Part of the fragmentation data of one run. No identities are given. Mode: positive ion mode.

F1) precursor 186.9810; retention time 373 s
strong (>30%): 116.9517 118.9675 119.9754 134.9624 165.0105
medium (5-30%): 88.0216 117.9597 121.9673 123.9645 123.9819 135.9707 146.0732 146.9979 147.0684 147.0809 162.9928 163.9650 164.9935

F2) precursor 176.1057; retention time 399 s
strong (>30%): 82.0526 95.0604 134.0714 135.0793 176.1057
medium (5-30%): 93.0448 94.0525 108.0682 120.0556 136.0843 161.0820
weak (<5%): 68.0497 83.0604

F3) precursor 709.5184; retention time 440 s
strong (>30%): 709.5222
medium (5-30%): 243.0872
weak (<5%): 57.0706 79.8857 97.9095 469.8902 618.2383

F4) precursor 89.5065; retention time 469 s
strong (>30%): 72.9373 87.0040 88.0041
medium (5-30%): 57.9352 77.9988
weak (<5%): 55.9348 84.9457

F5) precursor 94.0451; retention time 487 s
strong (>30%): 71.0293 80.0345
medium (5-30%): 53.9396 64.9556 67.0546 72.0281 81.0340
weak (<5%): 54.0347 56.9656 84.0105 84.0157

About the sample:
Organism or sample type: Mus musculus
MS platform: Q-Exactive
Preparation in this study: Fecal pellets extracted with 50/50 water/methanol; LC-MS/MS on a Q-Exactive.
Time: collection 5
Setting: On counter
Material: feces
Cage: 7
Treatment: room air control
Dose: 6 weeks
Genotype: LDLR knockout
Latitude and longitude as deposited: 32.84 N, 117.26 W
Extract: 50/50 water/methanol
Medium: high-fat diet
Dataset: Mouse Fecal Metabolites
